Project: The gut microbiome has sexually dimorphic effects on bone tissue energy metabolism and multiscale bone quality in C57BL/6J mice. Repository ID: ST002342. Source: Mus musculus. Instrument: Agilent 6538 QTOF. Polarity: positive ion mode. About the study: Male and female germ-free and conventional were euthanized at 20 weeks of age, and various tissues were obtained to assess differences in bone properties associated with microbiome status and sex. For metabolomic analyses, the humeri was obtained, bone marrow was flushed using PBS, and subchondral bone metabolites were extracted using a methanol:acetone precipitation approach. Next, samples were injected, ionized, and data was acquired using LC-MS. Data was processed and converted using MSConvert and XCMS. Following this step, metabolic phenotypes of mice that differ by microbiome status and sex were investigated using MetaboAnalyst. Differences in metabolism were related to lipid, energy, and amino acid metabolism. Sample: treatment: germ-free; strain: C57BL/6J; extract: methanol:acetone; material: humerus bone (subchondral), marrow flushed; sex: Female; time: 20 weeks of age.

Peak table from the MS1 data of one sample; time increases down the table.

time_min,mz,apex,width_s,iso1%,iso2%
12.28,217.103,3.3e3,48,-,-
12.31,231.905,2.6e3,87,-,-
12.35,132.071,2.3e3,12,-,-
12.35,213.881,1.6e3,18,-,-
12.35,197.910,1.1e3,19,-,-
12.37,563.903,1.6e3,7,-,-
12.37,204.884,1.5e3,19,-,-
12.37,113.939,1.5e3,11,-,-
12.40,353.263,1.5e3,94,-,-
12.42,130.155,1.4e3,19,-,-
12.42,110.970,1.2e3,10,-,-
12.42,1243.964,7.5e2,27,-,-
12.44,126.997,1.5e3,61,-,-
12.44,201.883,1.3e3,20,-,-
12.44,245.095,1.3e3,42,-,-
12.44,218.874,8.4e2,10,-,-
12.46,143.995,2.9e3,49,-,-
12.46,110.056,1.4e3,14,-,-
12.49,295.188,1.3e3,33,-,-
12.51,111.940,2.3e3,22,-,-
12.51,288.918,1.4e3,83,-,-
12.51,572.716,1.4e3,11,-,-
12.51,305.148,1.4e3,19,-,-
12.51,297.164,1.1e3,19,-,-
12.51,125.960,1.1e3,10,-,-
12.53,108.961,2.9e3,11,-,-
12.53,102.053,1.2e3,18,-,-
12.53,158.972,1.1e3,23,-,-
12.56,116.102,1.4e3,30,-,-
12.56,220.880,1.0e3,8,-,-
12.56,239.234,8.1e2,10,-,-
12.58,133.924,1.8e3,59,-,-
12.58,110.974,1.2e3,11,-,-
12.58,161.101,1.1e3,12,-,-
12.62,123.054,3.6e3,63,-,-
12.62,166.128,1.5e3,29,-,-
12.62,134.891,1.5e3,29,-,-
12.62,148.093,9.4e2,11,-,-
12.65,124.160,8.2e2,10,-,-
12.67,204.889,1.3e3,12,-,-
12.69,245.095,1.4e3,14,-,-
12.69,133.072,1.2e3,15,-,-
12.71,181.981,1.3e3,18,-,-
12.71,1243.962,7.8e2,16,-,-
12.74,143.991,1.8e3,12,-,-
12.76,132.075,2.6e3,41,-,-
12.76,113.939,1.3e3,29,-,-
12.76,102.937,1.2e3,14,-,-
12.76,139.100,1.0e3,15,-,-
12.78,590.319,2.1e3,7,-,-
12.78,122.946,1.2e3,11,-,-
12.78,220.875,1.1e3,10,-,-
12.81,295.188,1.1e3,7,-,-
12.81,200.852,1.1e3,19,-,-
12.81,1559.924,8.0e2,11,-,-
12.83,126.965,1.7e3,31,-,-
12.83,160.176,1.0e3,46,-,-
12.83,289.119,8.4e2,14,-,-
12.85,120.968,2.1e3,22,-,-
12.85,162.912,2.0e3,10,-,-
12.85,305.148,1.2e3,12,-,-
12.85,324.886,8.7e2,16,-,-
12.87,102.123,1.7e3,30,-,-
12.87,161.977,1.6e3,20,-,-
12.87,147.028,1.1e3,34,-,-
12.87,152.901,9.8e2,8,-,-
12.90,244.910,1.0e3,15,-,-
12.92,139.104,1.6e3,33,-,-
12.92,116.069,1.0e3,18,-,-
12.92,265.881,9.8e2,19,-,-
12.92,198.125,8.9e2,18,-,-
12.94,158.959,1.6e3,84,-,-
12.96,220.932,1.4e3,42,-,-
12.96,204.884,1.1e3,16,-,-
12.99,158.972,1.1e3,10,-,-
12.99,172.856,9.8e2,11,-,-
13.01,123.050,2.2e3,12,-,-
13.01,100.932,1.3e3,11,-,-
13.01,250.174,9.6e2,16,-,-
13.01,102.053,9.4e2,18,-,-
13.03,174.874,1.1e3,30,-,-
13.08,114.955,2.4e3,25,-,-
13.08,116.102,1.3e3,8,-,-
13.08,99.998,8.2e2,22,-,-
13.10,116.928,1.6e3,65,-,-
13.10,126.997,1.5e3,30,-,-
13.10,112.046,1.2e3,34,-,-
13.12,113.935,1.4e3,16,-,-
13.12,226.901,1.1e3,7,-,-
13.12,142.945,1.1e3,14,-,-
13.12,158.946,8.2e2,14,-,-
13.15,285.271,2.0e3,12,-,-
13.15,136.996,1.5e3,19,-,-
13.15,136.069,1.2e3,14,-,-
13.17,305.154,1.6e3,23,-,-
13.17,245.095,1.3e3,31,-,-
13.17,124.012,1.2e3,22,-,-
13.17,157.886,1.0e3,10,-,-
13.19,166.128,1.5e3,18,-,-
13.21,217.103,3.2e3,12,-,-
13.24,204.884,1.1e3,11,-,-
13.24,104.104,1.1e3,15,-,-
13.26,162.916,1.7e3,49,-,-
13.26,353.256,1.7e3,15,-,-
13.26,132.063,1.4e3,34,-,-
13.26,161.101,1.2e3,8,-,-
13.26,134.891,9.4e2,18,-,-
13.28,120.964,3.0e3,44,-,-
13.28,198.909,1.3e3,14,-,-
13.28,141.933,1.2e3,16,-,-
13.28,220.927,1.0e3,10,-,-
13.30,106.062,1.2e3,27,-,-
13.30,193.991,9.3e2,15,-,-
13.33,114.955,2.3e3,14,-,-
13.35,141.953,2.5e3,54,-,-
13.35,102.127,2.1e3,63,-,-
13.37,215.083,1.7e3,11,-,-
13.37,197.910,1.0e3,37,-,-
13.40,319.219,8.9e2,15,-,-
13.42,133.924,1.7e3,50,-,-
13.42,110.970,1.4e3,12,-,-
13.42,162.123,1.4e3,64,-,-
13.42,109.987,9.3e2,15,-,-
13.44,141.957,1.7e3,12,-,-
13.44,262.918,1.6e3,251,-,-
13.44,114.062,1.6e3,11,-,-
13.46,201.883,1.5e3,44,-,-
13.46,204.884,9.1e2,8,-,-
13.46,100.074,8.7e2,10,-,-
13.49,114.951,2.0e3,8,-,-
13.49,324.886,9.7e2,29,-,-
13.49,267.113,9.1e2,11,-,-
13.51,124.959,3.3e3,12,-,-
13.51,137.962,2.6e3,79,-,-
13.53,193.159,1.4e3,112,-,-
13.53,132.063,1.1e3,20,-,-
13.55,217.097,3.2e3,19,-,-
13.55,160.176,1.5e3,18,-,-
13.55,126.997,1.5e3,91,-,-
13.55,130.155,1.5e3,40,-,-
13.55,218.915,1.1e3,8,-,-
13.55,102.088,9.7e2,10,-,-
13.58,137.106,2.7e3,37,-,-
13.58,148.110,1.7e3,31,-,-
13.58,128.948,1.2e3,50,-,-
13.60,148.906,1.2e3,18,-,-
13.62,114.914,1.6e3,68,-,-
13.65,104.104,1.4e3,16,-,-
13.65,123.007,1.3e3,34,-,-
13.67,305.154,1.6e3,15,-,-
13.67,301.134,1.6e3,94,-,-
13.67,121.086,1.4e3,15,-,-
13.67,245.095,1.2e3,8,-,-
13.67,200.901,8.6e2,15,-,-
13.69,126.957,1.8e3,19,-,-
13.69,132.075,1.7e3,75,-,-
13.69,294.896,1.4e3,25,-,-
13.71,226.901,1.3e3,15,-,-
13.71,161.977,1.3e3,35,-,-
13.74,305.148,1.5e3,33,-,-
13.74,166.128,1.2e3,14,-,-
13.76,142.945,1.4e3,27,-,-
13.76,220.875,1.0e3,18,-,-
13.76,134.891,9.2e2,16,-,-
13.78,300.910,8.9e2,12,-,-
13.83,289.119,1.2e3,12,-,-
13.83,267.113,1.2e3,20,-,-
13.85,102.053,1.2e3,15,-,-
13.87,138.097,8.4e3,155,-,-
13.87,425.210,1.1e3,20,-,-
13.87,160.176,9.3e2,12,-,-
13.89,137.958,2.0e3,10,-,-
13.92,259.108,1.0e3,12,-,-
13.94,141.957,2.0e3,15,-,-
13.94,124.152,1.6e3,23,-,-
13.94,139.104,1.2e3,29,-,-
13.94,138.994,1.2e3,27,-,-
13.96,217.103,3.5e3,27,-,-
13.96,413.261,2.1e3,114,-,-
13.96,105.940,1.3e3,19,-,-
13.96,295.188,1.3e3,10,-,-
13.96,114.088,1.3e3,34,-,-
13.96,109.073,1.2e3,22,-,-
13.96,158.976,1.1e3,18,-,-
13.96,110.056,1.1e3,22,-,-
13.96,102.123,1.0e3,15,-,-
13.99,108.080,1.8e3,7,-,-
13.99,132.899,1.1e3,12,-,-
14.01,124.963,3.6e3,22,-,-
14.01,204.884,1.0e3,22,-,-
14.03,166.128,1.7e3,16,-,-
14.03,162.916,1.6e3,20,-,-
14.03,158.946,1.1e3,8,-,-
14.05,239.234,9.8e2,20,-,-
14.08,137.106,2.8e3,8,-,-
14.08,114.955,2.0e3,34,-,-
14.08,142.945,9.6e2,11,-,-
14.10,285.271,1.8e3,40,-,-
14.12,158.959,1.4e3,54,-,-
14.12,102.053,1.1e3,10,-,-
